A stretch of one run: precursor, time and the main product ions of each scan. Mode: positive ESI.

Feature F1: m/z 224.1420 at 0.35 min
58.0652; 329 | 79.0546; 883
91.0562; 387 | 93.0700; 3113
97.9693; 778 | 101.9495; 1039
119.0499; 302 | 121.0659; 2218
141.9596; 621 | 165.0551; 10000
166.0588; 908 | 167.9082; 315

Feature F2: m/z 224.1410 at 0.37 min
79.0539; 666 | 91.0539; 508
93.0704; 3444 | 94.0731; 500
97.9706; 328 | 101.9503; 757
119.0504; 553 | 120.9537; 444
121.0654; 2602 | 122.0685; 428
138.9685; 660 | 141.9632; 449
146.9986; 1122 | 165.0557; 10000
166.0586; 1579 | 166.9594; 884

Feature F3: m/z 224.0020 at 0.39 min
58.0659; 361 | 79.0545; 793
93.0715; 2356 | 97.9688; 409
101.9515; 1715 | 119.0468; 347
121.0659; 2334 | 138.9708; 490
142.9520; 334 | 144.9370; 822
146.9959; 1399 | 165.0554; 10000
166.0596; 1101 | 166.9602; 512
181.9042; 383 | 182.9021; 2146
182.9141; 436 | 182.9625; 491
183.9630; 356

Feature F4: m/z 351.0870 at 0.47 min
85.0289; 1068 | 127.0417; 1700
128.0706; 1072 | 130.0495; 1175
130.0896; 1246 | 145.0497; 1342
174.0779; 7961 | 190.1044; 2208
208.0611; 4607 | 208.1048; 1057
226.0755; 1807 | 238.0686; 2679
245.0511; 2446 | 253.1185; 1093
256.0828; 1747 | 269.1129; 9703
275.0589; 1079 | 281.1125; 1941
317.1330; 10000 | 318.1285; 1076
318.1418; 1674 | 335.1388; 2014

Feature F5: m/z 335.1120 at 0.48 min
97.0282; 1093 | 109.0293; 982
112.0763; 917 | 175.0612; 878
176.0892; 2215 | 183.0730; 905
188.0913; 1141 | 191.1051; 1003
199.9769; 1683 | 203.0501; 3590
204.0553; 1377 | 217.9908; 846
237.0828; 852 | 245.9774; 891
253.1181; 4377 | 254.1029; 2008
302.1178; 2266 | 302.1329; 2907
303.1260; 856 | 319.1597; 967
320.1314; 10000 | 321.1307; 1363

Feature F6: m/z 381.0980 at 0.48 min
197.0380; 1734 | 201.0170; 9846
203.0153; 1610 | 206.0441; 2329
219.0259; 10000

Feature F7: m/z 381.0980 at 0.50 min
101.9745; 1475 | 162.0798; 1940
173.9603; 2815 | 175.1082; 3518
191.0009; 10000 | 201.0116; 3933
201.0238; 2044 | 201.9567; 6546
203.2545; 3466 | 213.0147; 1511
215.9722; 1600 | 219.0235; 7734
226.9873; 2850 | 234.1027; 1557
234.9955; 3028 | 237.0099; 7130
293.0368; 3094 | 297.1453; 2539
306.9861; 2484 | 337.1660; 4626
339.1009; 2089 | 351.0807; 1835

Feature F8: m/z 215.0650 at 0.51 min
70.0659; 560 | 72.0822; 1422
81.0298; 711 | 84.0814; 1475
114.0895; 607 | 124.0757; 628
128.0729; 907 | 130.0518; 548
136.9698; 774 | 138.0916; 771
138.9674; 593 | 139.0005; 10000
140.9957; 1316 | 154.0889; 708
156.0691; 1251 | 157.0111; 771
158.0819; 2245 | 172.0968; 1883
198.1093; 914 | 199.0686; 687
200.0935; 518 | 201.0932; 513

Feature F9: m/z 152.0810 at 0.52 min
124.0762; 877 | 134.0609; 10000
135.0636; 1018

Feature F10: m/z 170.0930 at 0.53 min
134.0608; 3318 | 135.0646; 307
152.0714; 10000 | 152.1066; 314
153.0743; 1019

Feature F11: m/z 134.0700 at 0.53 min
77.0386; 1174 | 79.0546; 790
91.0545; 10000 | 92.0595; 351
106.0656; 935 | 107.0506; 839
109.0669; 387 | 116.0049; 522
118.0645; 548 | 119.0494; 7424
120.0521; 458

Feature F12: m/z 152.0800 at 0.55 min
96.0814; 306 | 106.0663; 315
113.9638; 520 | 124.0764; 874
134.0609; 10000 | 135.0640; 1078

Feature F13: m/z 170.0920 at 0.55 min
124.0761; 348 | 134.0607; 3257
135.0640; 315 | 152.0715; 10000
153.0746; 1073

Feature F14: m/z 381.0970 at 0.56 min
134.9852; 1761 | 150.9498; 2919
153.0207; 2982 | 167.0211; 1674
171.9817; 1517 | 188.9801; 1884
191.0087; 1465 | 191.9553; 1761
200.0975; 1953 | 201.0146; 7808
201.9595; 4800 | 211.9756; 1621
215.9686; 2337 | 219.0257; 10000
234.1006; 2197 | 260.9930; 2111
270.9747; 1953 | 286.0465; 1674
303.0000; 1849 | 306.9891; 2990
307.0805; 1465 | 319.0440; 1640

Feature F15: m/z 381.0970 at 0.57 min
150.9497; 6930 | 153.0171; 3783
173.9606; 4163 | 174.9795; 3229
180.9018; 2924 | 182.9683; 3888
199.9753; 3200 | 201.0193; 9182
201.9525; 6996 | 202.0139; 2994
219.0281; 10000 | 219.9915; 3983
224.9753; 3085 | 235.0005; 3810
252.8286; 5401 | 260.9766; 3579
262.9814; 5926 | 277.0346; 4417
288.9870; 4806 | 305.0228; 2787
307.0085; 5372 | 371.6563; 4471

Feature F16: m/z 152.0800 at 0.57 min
72.9380; 982 | 106.0648; 395
113.9642; 2274 | 123.0672; 472
124.0757; 1197 | 134.0608; 10000
135.0638; 911

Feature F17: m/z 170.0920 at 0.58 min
96.9619; 693 | 128.9518; 635
134.0609; 3071 | 135.0639; 318
152.0709; 10000 | 153.0748; 989

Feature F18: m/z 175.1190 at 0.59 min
58.9849; 307 | 76.9987; 1099
79.0201; 350 | 84.0443; 4363
86.0041; 855 | 87.0424; 359
97.9943; 4785 | 107.0004; 9780
107.9979; 995 | 112.0800; 446
116.0057; 6479 | 117.0042; 637
129.1024; 2842 | 130.0509; 2010
130.0849; 498 | 130.1037; 439
133.9290; 354 | 134.9560; 752
137.0021; 2600 | 146.0063; 539
158.0820; 10000 | 159.0848; 802

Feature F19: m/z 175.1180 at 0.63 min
76.9993; 778 | 79.0219; 410
84.0439; 1290 | 86.0042; 1263
97.9948; 5425 | 98.9938; 681
99.9910; 493 | 107.0009; 10000
107.9992; 662 | 108.9947; 552
116.0061; 8394 | 117.0035; 903
118.0860; 359 | 129.1014; 1210
130.0520; 623 | 130.0865; 406
134.9552; 1033 | 137.0043; 2661
146.0082; 364 | 158.0822; 4844
158.9586; 346 | 159.0829; 490

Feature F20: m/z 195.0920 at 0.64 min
72.9365; 126 | 107.0012; 191
110.0728; 152 | 113.9644; 312
116.0059; 154 | 118.9252; 534
133.9487; 759 | 134.9560; 833
136.9329; 190 | 138.0667; 3176
139.0687; 223 | 152.9522; 138
154.9632; 99 | 195.0882; 10000

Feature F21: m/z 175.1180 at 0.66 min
67.9933; 734 | 76.9984; 884
79.0216; 1296 | 84.0444; 1388
86.0044; 1431 | 97.9946; 4875
98.9900; 745 | 107.0004; 10000
107.9988; 884 | 112.0767; 398
116.0060; 7202 | 117.0038; 545
129.1014; 851 | 130.0498; 659
130.0844; 352 | 134.9558; 1448
137.0011; 3347 | 137.9964; 430
146.0086; 454 | 158.0815; 4404
158.9605; 604

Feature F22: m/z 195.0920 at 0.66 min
72.9372; 122 | 101.9503; 93
106.9991; 168 | 110.0716; 320
113.9628; 414 | 114.9470; 88
118.9259; 736 | 123.0391; 90
133.9497; 1085 | 134.9564; 968
136.9337; 171 | 138.0669; 2803
139.0698; 362 | 178.9451; 102
179.9369; 100 | 195.0882; 10000

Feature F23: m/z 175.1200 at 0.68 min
67.9924; 723 | 76.9984; 779
79.0212; 730 | 84.0456; 980
86.0056; 1381 | 97.9950; 6143
98.9957; 445 | 99.9921; 409
107.0006; 10000 | 107.9972; 678
108.9952; 479 | 116.0060; 6924
117.0040; 881 | 129.1009; 637
130.0504; 997 | 134.9563; 1908
137.0022; 2876 | 146.0068; 417
158.0812; 4087

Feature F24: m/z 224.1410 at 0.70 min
58.0652; 343 | 60.0810; 354
79.0542; 971 | 91.0539; 337
93.0705; 3553 | 121.0657; 3523
122.0698; 312 | 146.9961; 752
148.9564; 498 | 165.0552; 10000
166.0590; 1187

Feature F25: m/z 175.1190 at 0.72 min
84.0448; 3350 | 129.1031; 2236
130.0501; 1620 | 130.0864; 416
158.0822; 10000 | 159.0847; 1028

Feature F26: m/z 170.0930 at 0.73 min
134.0608; 3088 | 152.0715; 10000
152.1078; 504 | 153.0746; 1020

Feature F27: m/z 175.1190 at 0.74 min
76.9979; 309 | 84.0447; 3303
86.0052; 332 | 97.9953; 1127
107.0007; 3037 | 116.0063; 1530
129.1036; 2246 | 130.0507; 1720
130.0869; 710 | 137.0027; 436
158.0823; 10000 | 159.0850; 856

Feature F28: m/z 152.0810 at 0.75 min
106.0655; 350 | 113.9644; 651
124.0761; 925 | 134.0609; 10000
135.0637; 1083

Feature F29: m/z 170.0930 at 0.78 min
96.9615; 390 | 134.0608; 3110
135.0648; 328 | 152.0715; 10000
153.0742; 1030

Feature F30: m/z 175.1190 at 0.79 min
76.9985; 1198 | 79.0227; 618
84.0449; 3499 | 85.0478; 397
85.9381; 422 | 86.0036; 1008
97.9947; 4917 | 107.0008; 8369
107.9994; 596 | 116.0054; 6738
117.0043; 748 | 129.1022; 1541
130.0502; 2457 | 130.0851; 737
130.1079; 356 | 134.9557; 1699
137.0031; 2415 | 146.0058; 1005
158.0818; 10000 | 158.9584; 400
159.0850; 1089 | 159.0937; 556

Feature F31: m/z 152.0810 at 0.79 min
72.9372; 930 | 96.0807; 514
106.0656; 564 | 113.9644; 2322
124.0777; 1566 | 134.0610; 10000
135.0646; 1102 | 136.0744; 388

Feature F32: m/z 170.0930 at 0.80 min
96.9612; 646 | 124.0758; 362
128.9517; 428 | 134.0606; 3235
135.0646; 346 | 152.0715; 10000
153.0743; 1138

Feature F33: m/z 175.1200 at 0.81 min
67.9895; 377 | 76.9968; 685
84.0448; 2815 | 86.0047; 766
97.9947; 4365 | 98.9865; 370
98.9945; 573 | 102.0562; 370
107.0010; 10000 | 107.9993; 1143
108.9970; 398 | 116.0058; 6860
117.0064; 562 | 129.1028; 1755
130.0504; 1173 | 130.0856; 547
134.9551; 819 | 134.9804; 560
137.0021; 3010 | 158.0815; 6470
158.9627; 617 | 159.0842; 894

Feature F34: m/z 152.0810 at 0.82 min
72.9372; 1879 | 79.0550; 513
80.0507; 373 | 96.0812; 1399
106.0649; 1609 | 107.0709; 327
108.0445; 805 | 113.9645; 4026
124.0764; 3025 | 134.0604; 10000
135.0635; 1420 | 136.0397; 1000

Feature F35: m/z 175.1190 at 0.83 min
67.9928; 894 | 76.9990; 407
79.0215; 769 | 84.0451; 1055
86.0034; 656 | 96.9613; 656
97.9942; 4385 | 98.9964; 374
99.9879; 505 | 107.0010; 10000
107.9996; 792 | 116.0050; 8618
117.0045; 792 | 129.1028; 497
130.0515; 1193 | 130.0857; 401
134.9575; 2043 | 137.0024; 3105
137.9963; 584 | 158.0824; 5137
158.9600; 714 | 159.0849; 392

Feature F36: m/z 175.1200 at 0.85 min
76.9980; 1398 | 79.0229; 569
84.0458; 2009 | 86.0035; 2379
96.9624; 482 | 97.9946; 5337
98.9906; 558 | 107.0005; 10000
107.9972; 1338 | 108.9922; 418
116.0068; 8462 | 116.9669; 369
117.0040; 872 | 129.1029; 1505
130.0522; 367 | 130.0884; 439
134.9555; 2607 | 137.0030; 1777
137.9984; 358 | 149.0264; 486
158.0836; 5581 | 159.0855; 391

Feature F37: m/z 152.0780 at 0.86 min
72.9373; 3072 | 106.0651; 353
109.0496; 349 | 110.0350; 1493
111.9703; 414 | 113.9639; 7245
124.0765; 1062 | 132.9402; 476
134.0611; 10000 | 135.0304; 5545
135.0639; 1285 | 135.9259; 317
136.0133; 390 | 136.0361; 507

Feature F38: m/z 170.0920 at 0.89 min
89.9408; 756 | 96.9614; 2196
112.9562; 712 | 128.9507; 1573
130.9661; 853 | 134.0607; 3042
135.0650; 314 | 152.0713; 10000
153.0751; 936

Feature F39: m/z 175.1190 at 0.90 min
67.9940; 500 | 76.9979; 903
79.0206; 745 | 84.0441; 2668
85.0283; 475 | 86.0038; 1036
96.9611; 733 | 97.9955; 5249
98.9928; 497 | 99.9922; 618
107.0015; 9302 | 107.9959; 805
116.0058; 10000 | 117.0016; 1106
117.9316; 598 | 129.1044; 1166
130.0856; 1116 | 134.9576; 2832
135.9527; 530 | 137.0021; 3169
146.0074; 679 | 158.0802; 4319

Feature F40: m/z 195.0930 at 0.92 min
72.9361; 662 | 81.9501; 345
110.0726; 341 | 113.9647; 2209
115.9385; 1125 | 118.9252; 3796
119.9275; 436 | 133.9492; 6094
134.9575; 3347 | 135.0473; 1067
135.9549; 625 | 136.9328; 809
138.0671; 10000 | 139.0715; 589
162.9166; 361

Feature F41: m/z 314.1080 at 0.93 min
97.0294; 3489 | 136.0625; 10000
137.0650; 856 | 143.0167; 407
164.0565; 477 | 178.0740; 401
179.0378; 397 | 296.0818; 928

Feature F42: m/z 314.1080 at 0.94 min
97.0292; 3809 | 136.0624; 10000
137.0645; 665 | 143.0170; 395
164.0576; 474 | 178.0718; 468
179.0373; 440 | 296.0829; 876

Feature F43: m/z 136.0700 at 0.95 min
63.9971; 563 | 65.0380; 610
67.9928; 775 | 76.9980; 2123
79.0224; 737 | 80.9455; 888
86.0032; 3270 | 91.0541; 3709
96.9604; 2091 | 97.9925; 2647
98.9621; 5009 | 98.9851; 789
107.0009; 10000 | 107.0483; 1080
108.0831; 540 | 108.9940; 772
110.0685; 1217 | 116.0061; 7104
117.0025; 476 | 119.0365; 2947
119.0518; 2930 | 121.9724; 788

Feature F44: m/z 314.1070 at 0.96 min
97.0291; 3760 | 136.0624; 10000
137.0648; 717 | 143.0179; 341
153.0183; 779 | 161.0271; 415
164.0567; 625 | 178.0715; 472
179.0366; 338 | 277.1070; 726
296.0821; 845

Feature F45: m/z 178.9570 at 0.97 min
76.9986; 884 | 84.9612; 694
86.0053; 1376 | 95.9730; 964
97.9691; 10000 | 97.9949; 2214
98.9622; 1086 | 100.9326; 857
107.0007; 3806 | 107.9969; 1010
108.9957; 1099 | 116.0071; 3342
119.0506; 3403 | 120.9911; 2981
123.0437; 4336 | 123.9774; 839
134.9582; 2332 | 136.0761; 6196
139.0010; 8809 | 141.9589; 4031
147.0436; 2778 | 165.0546; 4087

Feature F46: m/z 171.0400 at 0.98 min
71.9300; 386 | 81.0327; 651
89.9408; 3149 | 96.9610; 3484
107.0129; 1588 | 109.0293; 3284
112.9568; 3000 | 125.0232; 1654
127.0393; 2666 | 128.9512; 2473
130.9665; 2976 | 131.9310; 370
134.0603; 3745 | 135.0098; 401
135.0655; 364 | 152.0717; 10000
153.0187; 4810 | 153.0758; 1495
154.0224; 471 | 158.0809; 573

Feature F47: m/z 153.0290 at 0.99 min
70.9423; 362 | 70.9574; 497
72.9372; 6187 | 79.0181; 1020
97.9941; 305 | 107.0001; 611
107.0095; 583 | 111.9719; 556
113.9647; 10000 | 114.9643; 439
116.0064; 862 | 124.0775; 360
125.0246; 3745 | 134.0605; 4780
135.0307; 353

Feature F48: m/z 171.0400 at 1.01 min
81.0349; 1519 | 89.9400; 2654
96.9614; 3018 | 107.0133; 3552
109.0291; 6421 | 110.0321; 464
112.9568; 3313 | 113.9634; 371
125.0229; 2812 | 127.0395; 5991
128.0422; 417 | 128.9512; 2324
130.9673; 2969 | 131.9313; 370
134.0612; 3193 | 135.0073; 1052
135.0638; 372 | 152.0708; 10000
153.0195; 9600 | 153.0748; 1775
154.0220; 799 | 158.0814; 691

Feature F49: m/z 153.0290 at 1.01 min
72.9374; 4943 | 79.0194; 1649
97.0303; 353 | 106.9981; 558
107.0134; 743 | 111.9686; 527
113.9643; 10000 | 124.0741; 520
125.0239; 5729 | 126.0258; 345
134.0605; 3710 | 135.0643; 305
143.0366; 301

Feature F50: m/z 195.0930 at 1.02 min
72.9358; 470 | 79.0211; 407
110.0733; 515 | 113.9647; 1408
115.9383; 379 | 118.9265; 1764
133.9484; 3414 | 134.9566; 2436
135.0431; 411 | 138.0674; 10000
139.0675; 692

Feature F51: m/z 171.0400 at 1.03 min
71.9301; 549 | 81.0338; 1681
89.9404; 2433 | 96.9610; 2288
97.9629; 368 | 107.0130; 3564
109.0286; 6030 | 110.0335; 710
112.9560; 2825 | 125.0242; 3245
127.0397; 5039 | 128.9518; 2004
130.9673; 2484 | 131.9295; 385
134.0604; 3416 | 135.0072; 1133
135.0634; 372 | 152.0715; 9019
153.0187; 10000 | 153.0756; 1305
154.0226; 701 | 158.0773; 385

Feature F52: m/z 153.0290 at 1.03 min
72.9379; 4852 | 79.0175; 1440
97.0288; 453 | 107.0004; 493
107.0143; 399 | 111.9680; 508
113.9645; 10000 | 114.9669; 470
116.0031; 551 | 124.0744; 349
125.0245; 5361 | 126.0285; 502
134.0612; 3698 | 135.0656; 392

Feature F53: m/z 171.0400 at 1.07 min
81.0341; 1438 | 89.9396; 354
96.9615; 689 | 107.0134; 2939
109.0290; 5850 | 110.0322; 518
112.9565; 459 | 125.0236; 2725
127.0395; 4922 | 128.0423; 435
128.9521; 509 | 130.9671; 531
134.0606; 719 | 135.0081; 989
152.0721; 2098 | 153.0187; 10000
153.0766; 310 | 154.0220; 1011

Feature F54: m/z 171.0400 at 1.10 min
81.0334; 1281 | 89.9395; 565
96.9616; 942 | 107.0128; 2539
109.0288; 5186 | 110.0318; 446
112.9566; 621 | 125.0238; 3335
127.0397; 4236 | 128.9523; 529
130.9672; 481 | 134.0605; 873
135.0088; 901 | 152.0712; 2634
153.0190; 10000 | 153.0756; 350
154.0226; 897

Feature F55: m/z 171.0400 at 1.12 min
81.0341; 1328 | 84.0809; 405
89.9395; 1680 | 96.9624; 1909
97.9632; 316 | 107.0132; 2595
109.0291; 5508 | 110.0349; 629
112.9564; 1626 | 125.0233; 3269
127.0401; 5244 | 128.0414; 517
128.9512; 1249 | 130.9677; 1832
131.9297; 370 | 134.0603; 1914
135.0075; 1178 | 152.0711; 6470
153.0195; 10000 | 153.0752; 1086
154.0228; 734 | 158.0808; 465

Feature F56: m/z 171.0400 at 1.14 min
72.9372; 517 | 81.0334; 1812
89.9407; 3406 | 96.9612; 3923
107.0135; 2153 | 109.0288; 4170
112.9559; 2524 | 113.9585; 444
125.0238; 3066 | 127.0397; 3840
128.0469; 419 | 128.9515; 2118
130.9673; 3315 | 131.9324; 500
134.0600; 3208 | 135.0076; 870
135.0628; 454 | 152.0715; 7837
153.0192; 10000 | 153.0739; 1212
154.0210; 775 | 158.0813; 452

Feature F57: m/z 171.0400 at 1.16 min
71.9300; 562 | 81.0332; 968
89.9400; 5654 | 96.9612; 4932
107.0139; 2269 | 109.0293; 4221
112.0758; 532 | 112.9568; 5527
125.0236; 2688 | 127.0401; 3550
128.9526; 3311 | 129.9551; 703
130.0872; 656 | 130.9604; 1118
130.9687; 4465 | 134.0608; 3718
135.0068; 772 | 135.0621; 627
152.0710; 10000 | 153.0188; 8604
153.0751; 1534 | 158.0816; 746

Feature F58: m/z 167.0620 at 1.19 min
70.9588; 359 | 84.9590; 1048
96.9618; 8154 | 105.9824; 415
107.0151; 574 | 109.0272; 1274
113.9650; 561 | 120.0800; 1595
124.0509; 756 | 124.9586; 551
125.0223; 616 | 126.9577; 479
127.0401; 1459 | 128.9520; 6875
129.9541; 503 | 134.0599; 3228
134.9216; 475 | 150.0530; 348
150.9510; 770 | 152.0712; 10000
153.0190; 3137 | 153.0767; 958

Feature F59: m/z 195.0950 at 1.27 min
72.9368; 538 | 79.0224; 329
110.0716; 822 | 113.9631; 1351
114.9483; 331 | 115.9370; 701
118.9255; 2615 | 121.0735; 334
133.9492; 4574 | 134.9573; 2759
135.0446; 1211 | 135.0913; 439
136.9304; 598 | 138.0670; 10000
139.0690; 702 | 163.0879; 1256
178.9471; 343 | 181.0989; 456

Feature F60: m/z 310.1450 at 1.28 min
85.0308; 367 | 97.0299; 1031
120.0808; 4392 | 127.0378; 1494
132.0819; 2573 | 143.0581; 443
161.0676; 698 | 162.0890; 464
166.0870; 4380 | 178.0862; 2106
179.0837; 388 | 214.9458; 356
217.0825; 371 | 230.9101; 1007
230.9214; 457 | 232.9028; 591
244.0957; 1438 | 246.1124; 2056
264.1230; 7319 | 265.1263; 1290
292.1190; 10000 | 293.1210; 2263

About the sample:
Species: Camellia sinensis
This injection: material: green tea
Data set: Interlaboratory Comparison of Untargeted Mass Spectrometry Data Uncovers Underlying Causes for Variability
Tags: natural products, green tea, comparison
